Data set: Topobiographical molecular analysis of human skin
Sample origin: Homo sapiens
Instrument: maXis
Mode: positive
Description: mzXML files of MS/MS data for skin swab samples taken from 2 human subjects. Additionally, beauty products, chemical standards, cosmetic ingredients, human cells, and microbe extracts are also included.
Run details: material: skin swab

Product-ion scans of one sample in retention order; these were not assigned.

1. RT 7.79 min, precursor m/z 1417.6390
• mz=111.0403 int=28
• mz=165.0833 int=15
• mz=177.0899 int=55
• mz=182.0888 int=18
• mz=201.1100 int=64
• mz=255.1511 int=15
• mz=274.1665 int=15
• mz=377.1866 int=55
• mz=378.1975 int=24
• mz=401.2165 int=46
• mz=402.2152 int=19
• mz=417.1822 int=17
• mz=425.9504 int=18
• mz=455.2593 int=15
• mz=511.2571 int=15
• mz=522.1995 int=17
• mz=560.7401 int=17
• mz=634.9749 int=15
• mz=697.2516 int=15
• mz=842.4001 int=16
• mz=895.4548 int=17
• mz=978.5154 int=17
• mz=999.4806 int=21
• mz=1412.7712 int=32
• mz=1413.7721 int=100
• mz=1414.7544 int=66
• mz=1415.7355 int=19
• mz=1415.7905 int=38

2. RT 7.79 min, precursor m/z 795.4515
• mz=87.0422 int=70
• mz=105.0331 int=67
• mz=129.0541 int=93
• mz=147.1262 int=93
• mz=180.1062 int=67
• mz=195.1468 int=87
• mz=201.1114 int=73
• mz=244.1665 int=80
• mz=255.2339 int=70
• mz=285.1511 int=67
• mz=325.1922 int=73
• mz=326.1825 int=83
• mz=327.1671 int=70
• mz=338.1136 int=83
• mz=349.1888 int=67
• mz=377.2107 int=67
• mz=444.3093 int=90
• mz=448.2068 int=70
• mz=455.2196 int=93
• mz=469.2366 int=77
• mz=509.3102 int=83
• mz=510.3505 int=67
• mz=523.2930 int=100
• mz=600.4482 int=70
• mz=655.3202 int=87
• mz=724.4293 int=73
• mz=792.5417 int=87
• mz=793.4938 int=87

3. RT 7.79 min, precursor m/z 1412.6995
• mz=115.0539 int=19
• mz=137.0905 int=15
• mz=170.1047 int=16
• mz=177.0871 int=22
• mz=183.0972 int=33
• mz=201.1105 int=100
• mz=211.1398 int=20
• mz=255.1608 int=16
• mz=261.1566 int=15
• mz=273.1673 int=27
• mz=286.0885 int=17
• mz=305.1189 int=15
• mz=365.1346 int=19
• mz=377.1951 int=19
• mz=379.1942 int=16
• mz=383.2006 int=19
• mz=401.2197 int=40
• mz=402.2246 int=37
• mz=471.7336 int=17
• mz=473.2721 int=20
• mz=584.3203 int=18
• mz=601.3200 int=21
• mz=621.3813 int=16
• mz=767.4504 int=18
• mz=777.3888 int=15
• mz=799.3821 int=14
• mz=870.8071 int=16
• mz=945.4525 int=13

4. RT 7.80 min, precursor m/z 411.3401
• mz=105.0666 int=79
• mz=131.0845 int=97
• mz=154.0793 int=66
• mz=157.1024 int=83
• mz=163.1126 int=83
• mz=171.1175 int=83
• mz=177.0842 int=69
• mz=185.0302 int=86
• mz=189.1227 int=69
• mz=189.1610 int=72
• mz=191.1830 int=97
• mz=196.1284 int=69
• mz=201.1638 int=72
• mz=203.1737 int=72
• mz=221.2183 int=69
• mz=229.1931 int=66
• mz=251.0453 int=100
• mz=258.1804 int=72
• mz=271.2117 int=66
• mz=273.0312 int=76
• mz=273.1765 int=83
• mz=309.1712 int=69
• mz=309.2774 int=55
• mz=341.2174 int=69
• mz=377.2300 int=93
• mz=379.2561 int=66
• mz=387.2154 int=69
• mz=409.1025 int=62

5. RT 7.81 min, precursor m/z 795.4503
• mz=121.0610 int=74
• mz=221.1326 int=77
• mz=253.1988 int=77
• mz=268.1623 int=71
• mz=285.2283 int=81
• mz=291.0125 int=74
• mz=338.1066 int=68
• mz=342.2686 int=90
• mz=360.1818 int=68
• mz=365.8372 int=68
• mz=405.8574 int=74
• mz=417.2381 int=68
• mz=430.2533 int=77
• mz=454.3351 int=81
• mz=455.2183 int=94
• mz=456.3375 int=71
• mz=471.2915 int=77
• mz=485.3069 int=71
• mz=523.2851 int=74
• mz=539.3066 int=81
• mz=563.3489 int=71
• mz=581.3589 int=71
• mz=584.2675 int=87
• mz=709.4210 int=90
• mz=750.4224 int=71
• mz=780.5489 int=84
• mz=791.5384 int=100
• mz=793.5181 int=97

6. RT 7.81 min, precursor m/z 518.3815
• mz=106.0360 int=8
• mz=123.0797 int=12
• mz=132.9004 int=7
• mz=136.0149 int=9
• mz=164.0224 int=8
• mz=177.0873 int=39
• mz=178.0926 int=21
• mz=189.1136 int=11
• mz=227.1249 int=69
• mz=228.1328 int=8
• mz=229.1330 int=11
• mz=235.0792 int=17
• mz=239.2411 int=9
• mz=243.1205 int=15
• mz=245.1349 int=100
• mz=246.1427 int=10
• mz=247.1392 int=8
• mz=313.2702 int=54
• mz=314.2744 int=23
• mz=361.2050 int=8
• mz=383.2819 int=8
• mz=463.3791 int=13
• mz=481.3508 int=29
• mz=481.4210 int=8
• mz=482.3494 int=16
• mz=483.3639 int=25
• mz=484.3676 int=27
• mz=515.3641 int=13

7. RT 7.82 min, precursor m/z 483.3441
• mz=107.0845 int=36
• mz=109.1021 int=36
• mz=112.0835 int=76
• mz=119.0829 int=41
• mz=125.0928 int=40
• mz=135.0842 int=36
• mz=141.1107 int=100
• mz=153.0938 int=34
• mz=155.1548 int=40
• mz=169.0898 int=43
• mz=171.0978 int=60
• mz=173.1233 int=45
• mz=176.0207 int=41
• mz=177.1091 int=53
• mz=186.1407 int=52
• mz=189.1079 int=36
• mz=195.0941 int=45
• mz=227.1311 int=57
• mz=239.1441 int=34
• mz=239.2357 int=59
• mz=241.2519 int=36
• mz=268.8236 int=40
• mz=435.2246 int=36
• mz=442.3460 int=41
• mz=447.8109 int=36
• mz=469.3659 int=48
• mz=480.3790 int=38
• mz=481.3517 int=83

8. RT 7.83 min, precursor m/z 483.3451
• mz=107.0826 int=15
• mz=123.0863 int=17
• mz=123.1171 int=23
• mz=125.0937 int=31
• mz=127.0707 int=14
• mz=141.1118 int=39
• mz=155.1027 int=14
• mz=171.0990 int=100
• mz=172.1049 int=17
• mz=187.1429 int=15
• mz=189.1109 int=41
• mz=221.2626 int=15
• mz=227.1236 int=42
• mz=239.1464 int=28
• mz=239.2344 int=36
• mz=239.9627 int=15
• mz=241.0696 int=16
• mz=274.1730 int=15
• mz=283.1636 int=16
• mz=284.1916 int=15
• mz=285.2349 int=15
• mz=341.2650 int=17
• mz=420.3310 int=15
• mz=435.3668 int=32
• mz=436.3627 int=30
• mz=468.4014 int=15
• mz=480.3896 int=26
• mz=481.3364 int=18

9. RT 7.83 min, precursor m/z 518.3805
• mz=97.0977 int=6
• mz=107.0836 int=11
• mz=109.1012 int=5
• mz=125.0958 int=5
• mz=135.0797 int=3
• mz=136.0125 int=5
• mz=171.0979 int=6
• mz=177.0896 int=14
• mz=187.1021 int=5
• mz=189.1079 int=5
• mz=208.0743 int=4
• mz=213.0391 int=4
• mz=227.1255 int=70
• mz=228.1295 int=12
• mz=239.2262 int=3
• mz=243.1200 int=10
• mz=245.1356 int=64
• mz=246.1384 int=8
• mz=313.2700 int=41
• mz=314.2721 int=8
• mz=338.1174 int=3
• mz=365.1263 int=3
• mz=439.3278 int=3
• mz=481.3506 int=13
• mz=483.3652 int=100
• mz=484.3694 int=26
• mz=485.3718 int=9
• mz=516.3143 int=3

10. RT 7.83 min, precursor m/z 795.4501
• mz=91.0550 int=36
• mz=105.0332 int=71
• mz=123.0443 int=43
• mz=131.0594 int=41
• mz=177.0874 int=62
• mz=178.1000 int=43
• mz=201.1230 int=46
• mz=321.1426 int=38
• mz=343.2807 int=39
• mz=365.1367 int=49
• mz=366.1337 int=39
• mz=381.2992 int=38
• mz=397.2478 int=44
• mz=401.2060 int=43
• mz=471.2585 int=39
• mz=509.3090 int=52
• mz=510.3072 int=52
• mz=523.2925 int=74
• mz=539.2324 int=38
• mz=577.3004 int=89
• mz=577.3087 int=59
• mz=578.2994 int=80
• mz=578.3663 int=44
• mz=608.4545 int=38
• mz=669.3359 int=46
• mz=709.3998 int=41
• mz=723.4487 int=41
• mz=793.5785 int=100

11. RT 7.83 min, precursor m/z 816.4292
• mz=105.0318 int=14
• mz=111.0408 int=20
• mz=137.0370 int=14
• mz=145.1026 int=12
• mz=177.0889 int=43
• mz=178.0907 int=29
• mz=201.1125 int=28
• mz=255.1555 int=13
• mz=337.1091 int=11
• mz=365.1333 int=14
• mz=377.1913 int=40
• mz=378.1908 int=14
• mz=471.2706 int=14
• mz=476.3413 int=11
• mz=484.3436 int=10
• mz=540.3318 int=10
• mz=577.2974 int=100
• mz=578.3048 int=69
• mz=599.2782 int=19
• mz=605.3354 int=21
• mz=617.2877 int=14
• mz=659.2854 int=14
• mz=681.2580 int=14
• mz=719.5016 int=11
• mz=799.4332 int=46
• mz=800.4357 int=46
• mz=801.4407 int=11
• mz=814.4696 int=11

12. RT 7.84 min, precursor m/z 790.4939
• mz=101.0596 int=37
• mz=111.0422 int=100
• mz=129.0531 int=81
• mz=135.0797 int=40
• mz=179.1070 int=40
• mz=197.1158 int=38
• mz=215.1247 int=54
• mz=216.1350 int=37
• mz=287.1803 int=38
• mz=303.2394 int=44
• mz=341.2692 int=35
• mz=365.1314 int=51
• mz=379.7324 int=35
• mz=416.2339 int=49
• mz=429.2381 int=51
• mz=465.4113 int=43
• mz=555.3998 int=72
• mz=607.1703 int=44
• mz=629.3536 int=65
• mz=669.3522 int=37
• mz=683.4227 int=38
• mz=701.4494 int=78
• mz=755.5026 int=81
• mz=773.4911 int=90
• mz=774.4973 int=59
• mz=787.5258 int=46
• mz=788.4946 int=40
• mz=788.6068 int=62

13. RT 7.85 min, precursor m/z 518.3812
• mz=97.0982 int=4
• mz=105.0371 int=6
• mz=106.0339 int=6
• mz=125.0980 int=6
• mz=136.0137 int=4
• mz=136.9950 int=4
• mz=143.0836 int=5
• mz=171.1014 int=9
• mz=177.0886 int=18
• mz=196.0337 int=4
• mz=209.0447 int=4
• mz=227.1254 int=57
• mz=228.1280 int=15
• mz=239.2321 int=6
• mz=245.1379 int=38
• mz=246.1403 int=9
• mz=309.2759 int=7
• mz=313.2707 int=33
• mz=314.2754 int=11
• mz=315.2731 int=7
• mz=375.2408 int=8
• mz=377.1932 int=5
• mz=483.3647 int=100
• mz=483.4731 int=5
• mz=484.3679 int=48
• mz=485.3640 int=10
• mz=511.3343 int=4
• mz=515.3701 int=8

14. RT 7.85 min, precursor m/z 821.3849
• mz=105.0313 int=16
• mz=111.0407 int=16
• mz=177.0882 int=31
• mz=178.0975 int=15
• mz=179.0910 int=14
• mz=201.1108 int=20
• mz=255.1550 int=16
• mz=295.1491 int=12
• mz=305.0733 int=14
• mz=313.1586 int=12
• mz=345.1305 int=15
• mz=377.1884 int=14
• mz=378.1907 int=14
• mz=417.1795 int=16
• mz=445.2295 int=14
• mz=477.2457 int=13
• mz=483.2353 int=12
• mz=495.2541 int=12
• mz=527.2197 int=18
• mz=560.2268 int=12
• mz=577.2983 int=11
• mz=578.2941 int=24
• mz=579.3053 int=13
• mz=599.2772 int=100
• mz=600.2828 int=24
• mz=617.2936 int=90
• mz=618.2938 int=25
• mz=819.5040 int=15

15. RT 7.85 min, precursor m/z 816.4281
• mz=105.0304 int=17
• mz=111.0413 int=19
• mz=112.0435 int=9
• mz=137.0315 int=10
• mz=137.0942 int=7
• mz=177.0877 int=48
• mz=178.0982 int=9
• mz=183.1012 int=9
• mz=201.1124 int=10
• mz=255.1609 int=8
• mz=345.1249 int=8
• mz=365.1338 int=7
• mz=377.1974 int=19
• mz=378.1900 int=8
• mz=401.2205 int=7
• mz=405.2346 int=16
• mz=472.2739 int=8
• mz=495.2498 int=11
• mz=577.2982 int=100
• mz=578.3017 int=24
• mz=579.3029 int=13
• mz=599.2780 int=11
• mz=605.3353 int=8
• mz=617.2956 int=20
• mz=681.2632 int=7
• mz=799.4372 int=34
• mz=800.4464 int=17
• mz=801.4534 int=12

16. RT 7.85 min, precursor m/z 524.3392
• mz=105.0677 int=31
• mz=121.0981 int=29
• mz=125.0961 int=21
• mz=165.9196 int=30
• mz=177.0934 int=22
• mz=202.1264 int=24
• mz=217.1944 int=21
• mz=220.0134 int=25
• mz=225.1775 int=21
• mz=245.1371 int=18
• mz=283.1729 int=51
• mz=284.1413 int=26
• mz=339.2767 int=21
• mz=343.1333 int=23
• mz=353.2872 int=25
• mz=365.2402 int=22
• mz=371.1955 int=31
• mz=473.3756 int=21
• mz=479.1506 int=26
• mz=479.4041 int=20
• mz=493.3945 int=21
• mz=507.3588 int=22
• mz=508.4835 int=24
• mz=509.3847 int=19
• mz=521.2106 int=100
• mz=521.3531 int=45
• mz=522.2139 int=42
• mz=522.5991 int=21

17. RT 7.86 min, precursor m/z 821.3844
• mz=101.0589 int=17
• mz=105.0313 int=50
• mz=111.0422 int=28
• mz=177.0894 int=82
• mz=178.0925 int=40
• mz=201.1068 int=38
• mz=223.0866 int=16
• mz=255.1536 int=16
• mz=277.1404 int=15
• mz=359.1197 int=16
• mz=365.1363 int=33
• mz=377.1978 int=18
• mz=417.1878 int=22
• mz=423.1984 int=20
• mz=476.3392 int=16
• mz=477.2430 int=17
• mz=495.2552 int=16
• mz=528.2325 int=15
• mz=546.2264 int=15
• mz=578.3024 int=58
• mz=579.3054 int=21
• mz=599.2809 int=100
• mz=600.2820 int=50
• mz=617.2911 int=94
• mz=618.2961 int=26
• mz=619.3116 int=19
• mz=800.4434 int=30
• mz=819.5799 int=17

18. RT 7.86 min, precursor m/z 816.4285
• mz=101.0590 int=9
• mz=105.0314 int=43
• mz=106.0380 int=8
• mz=111.0425 int=25
• mz=123.0427 int=8
• mz=129.0567 int=7
• mz=137.0354 int=10
• mz=137.0943 int=9
• mz=177.0892 int=63
• mz=178.0948 int=7
• mz=183.1007 int=7
• mz=201.1093 int=7
• mz=265.0771 int=10
• mz=345.1299 int=8
• mz=365.1276 int=8
• mz=365.1948 int=7
• mz=377.1876 int=21
• mz=405.2357 int=7
• mz=471.2697 int=11
• mz=577.2974 int=100
• mz=578.3004 int=46
• mz=579.3050 int=8
• mz=599.2804 int=20
• mz=605.3420 int=16
• mz=617.2948 int=16
• mz=799.4401 int=35
• mz=800.4381 int=25
• mz=801.4474 int=10

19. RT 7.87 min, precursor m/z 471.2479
• mz=109.0979 int=10
• mz=135.0774 int=11
• mz=141.0811 int=16
• mz=151.1126 int=11
• mz=171.0629 int=12
• mz=175.0138 int=13
• mz=178.0894 int=22
• mz=179.1736 int=12
• mz=204.9544 int=10
• mz=213.0711 int=11
• mz=217.1405 int=48
• mz=233.1105 int=10
• mz=241.2240 int=12
• mz=252.2442 int=11
• mz=264.9584 int=10
• mz=295.2332 int=12
• mz=313.2693 int=49
• mz=314.2709 int=14
• mz=391.7354 int=11
• mz=413.0827 int=11
• mz=413.3737 int=11
• mz=427.1905 int=11
• mz=451.2889 int=11
• mz=452.3877 int=11
• mz=453.3312 int=14
• mz=455.3704 int=100
• mz=456.3766 int=24
• mz=468.3757 int=11

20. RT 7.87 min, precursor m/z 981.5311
• mz=101.0535 int=49
• mz=119.0807 int=51
• mz=129.0709 int=64
• mz=164.1115 int=62
• mz=177.0887 int=82
• mz=184.0741 int=51
• mz=257.1655 int=56
• mz=296.0879 int=54
• mz=309.2726 int=51
• mz=338.2381 int=54
• mz=355.1996 int=49
• mz=372.6565 int=82
• mz=437.3216 int=54
• mz=457.2595 int=67
• mz=510.2651 int=56
• mz=529.2653 int=64
• mz=629.4559 int=54
• mz=635.4208 int=59
• mz=641.3181 int=90
• mz=649.4550 int=49
• mz=655.3330 int=100
• mz=859.4857 int=59
• mz=909.5263 int=90
• mz=910.5138 int=80
• mz=929.5190 int=51
• mz=940.5105 int=54
• mz=957.3896 int=54
• mz=979.5705 int=51

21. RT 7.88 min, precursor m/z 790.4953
• mz=101.0588 int=42
• mz=111.0427 int=27
• mz=129.0524 int=57
• mz=137.1045 int=18
• mz=215.1258 int=19
• mz=287.1859 int=15
• mz=301.2005 int=22
• mz=327.2570 int=18
• mz=341.2611 int=32
• mz=342.2599 int=18
• mz=365.1332 int=25
• mz=415.2288 int=27
• mz=429.2429 int=35
• mz=430.2482 int=28
• mz=431.2618 int=15
• mz=437.2152 int=23
• mz=449.3210 int=100
• mz=502.3114 int=17
• mz=523.2808 int=17
• mz=541.3764 int=28
• mz=557.2972 int=20
• mz=629.3486 int=41
• mz=669.3476 int=17
• mz=685.4636 int=17
• mz=755.4954 int=45
• mz=756.4911 int=24
• mz=773.4985 int=74
• mz=788.4783 int=19

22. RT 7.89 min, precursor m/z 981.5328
• mz=124.0787 int=97
• mz=135.1144 int=69
• mz=175.1487 int=78
• mz=179.1390 int=91
• mz=183.1017 int=69
• mz=193.0970 int=66
• mz=209.1110 int=69
• mz=217.0949 int=66
• mz=222.1360 int=69
• mz=239.1658 int=66
• mz=289.1366 int=69
• mz=307.2063 int=66
• mz=309.1049 int=69
• mz=327.2607 int=78
• mz=366.1567 int=87
• mz=419.2314 int=66
• mz=437.2011 int=100
• mz=563.3610 int=78
• mz=655.3267 int=75
• mz=709.3870 int=81
• mz=709.4316 int=97
• mz=742.4756 int=66
• mz=765.4526 int=66
• mz=855.4296 int=97
• mz=856.4318 int=94
• mz=857.3597 int=72
• mz=960.5914 int=66
• mz=977.6099 int=87

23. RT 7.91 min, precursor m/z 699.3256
• mz=105.0314 int=8
• mz=109.0979 int=8
• mz=179.1017 int=7
• mz=283.2682 int=8
• mz=291.1990 int=7
• mz=309.2726 int=7
• mz=315.9373 int=7
• mz=335.1373 int=7
• mz=337.1031 int=100
• mz=338.1071 int=14
• mz=339.1053 int=7
• mz=343.1582 int=18
• mz=344.1599 int=7
• mz=355.1208 int=7
• mz=356.2082 int=7
• mz=365.1384 int=8
• mz=377.2001 int=8
• mz=412.3234 int=8
• mz=447.2686 int=9
• mz=463.8472 int=7
• mz=465.3921 int=7
• mz=535.3845 int=7
• mz=630.6287 int=7
• mz=662.5161 int=8
• mz=663.4119 int=8
• mz=683.5168 int=8
• mz=683.5751 int=7
• mz=697.4173 int=8

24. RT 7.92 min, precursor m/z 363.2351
• mz=105.0313 int=43
• mz=106.0349 int=11
• mz=121.0249 int=7
• mz=146.0694 int=7
• mz=149.0220 int=88
• mz=150.0265 int=4
• mz=150.0586 int=6
• mz=151.0270 int=6
• mz=163.0730 int=100
• mz=164.0772 int=79
• mz=165.0798 int=4
• mz=166.1348 int=7
• mz=221.0911 int=5
• mz=239.0642 int=5
• mz=243.0967 int=36
• mz=247.1298 int=16
• mz=265.1501 int=6
• mz=320.6939 int=6
• mz=325.1885 int=6
• mz=331.2288 int=5
• mz=346.2662 int=6

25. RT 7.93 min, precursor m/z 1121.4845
• mz=103.0518 int=60
• mz=105.0311 int=66
• mz=129.0528 int=60
• mz=135.1167 int=54
• mz=177.0853 int=66
• mz=177.1276 int=54
• mz=257.1431 int=66
• mz=300.0558 int=57
• mz=305.6713 int=71
• mz=313.1552 int=54
• mz=314.2750 int=60
• mz=338.1028 int=54
• mz=365.2745 int=63
• mz=369.3095 int=54
• mz=377.2029 int=63
• mz=399.1959 int=54
• mz=637.3165 int=66
• mz=745.3348 int=80
• mz=746.3291 int=97
• mz=799.3956 int=80
• mz=800.3858 int=54
• mz=945.4633 int=57
• mz=968.6925 int=54
• mz=999.4852 int=91
• mz=1025.1525 int=54
• mz=1104.7871 int=54
• mz=1117.5721 int=100
• mz=1119.6106 int=69

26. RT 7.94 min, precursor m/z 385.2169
• mz=163.1502 int=85
• mz=201.1187 int=100
• mz=205.1936 int=89
• mz=211.0244 int=77
• mz=212.0393 int=85
• mz=244.1013 int=96
• mz=245.2302 int=77
• mz=287.1859 int=92
• mz=317.1365 int=77
• mz=350.1741 int=96
• mz=359.1073 int=77
• mz=367.3306 int=54
• mz=383.2801 int=81

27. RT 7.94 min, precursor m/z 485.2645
• mz=91.0532 int=90
• mz=105.0270 int=100
• mz=112.0836 int=73
• mz=113.0919 int=83
• mz=122.0826 int=93
• mz=137.1278 int=73
• mz=141.1147 int=83
• mz=142.0132 int=63
• mz=174.0716 int=67
• mz=177.0923 int=70
• mz=178.0920 int=67
• mz=185.1547 int=73
• mz=194.1594 int=77
• mz=211.1283 int=73
• mz=226.9533 int=67
• mz=230.8637 int=67
• mz=241.1469 int=63
• mz=248.2094 int=73
• mz=261.1118 int=73
• mz=283.1704 int=70
• mz=348.1234 int=73
• mz=369.1952 int=87
• mz=401.2086 int=70
• mz=437.3841 int=70
• mz=441.2184 int=50
• mz=482.3507 int=73
• mz=483.2693 int=47
• mz=483.3675 int=73

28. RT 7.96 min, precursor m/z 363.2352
• mz=92.0614 int=8
• mz=105.0311 int=28
• mz=106.0337 int=11
• mz=121.0275 int=24
• mz=149.0221 int=100
• mz=150.0265 int=7
• mz=151.0955 int=7
• mz=163.0731 int=40
• mz=164.0773 int=42
• mz=165.0830 int=6
• mz=167.0352 int=8
• mz=227.0582 int=8
• mz=229.1992 int=7
• mz=236.9878 int=9
• mz=243.0968 int=7
• mz=244.0920 int=8
• mz=247.1279 int=16

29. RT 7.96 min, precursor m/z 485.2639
• mz=95.0129 int=71
• mz=135.0428 int=79
• mz=145.0500 int=71
• mz=146.9768 int=86
• mz=169.0795 int=86
• mz=178.0957 int=89
• mz=190.1330 int=75
• mz=193.1164 int=71
• mz=195.0996 int=89
• mz=209.1139 int=71
• mz=228.1470 int=68
• mz=295.2231 int=79
• mz=321.1108 int=68
• mz=337.0948 int=82
• mz=442.2082 int=68
• mz=471.3538 int=68
• mz=483.3488 int=57
• mz=483.4211 int=100

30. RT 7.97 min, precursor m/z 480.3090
• mz=105.0310 int=16
• mz=111.0420 int=6
• mz=111.0818 int=7
• mz=123.0422 int=7
• mz=129.0506 int=6
• mz=130.0531 int=6
• mz=133.0845 int=7
• mz=137.1278 int=6
• mz=141.1131 int=6
• mz=177.0895 int=100
• mz=177.1253 int=5
• mz=178.0932 int=23
• mz=179.0885 int=11
• mz=225.0733 int=6
• mz=232.1282 int=7
• mz=239.1466 int=6
• mz=251.0411 int=5
• mz=269.2086 int=12
• mz=341.2697 int=10
• mz=341.3057 int=5
• mz=342.2663 int=10
• mz=343.2736 int=7
• mz=435.3701 int=4
• mz=441.2184 int=5
• mz=463.2934 int=6
• mz=464.3223 int=4
• mz=477.3343 int=4
• mz=478.3326 int=4
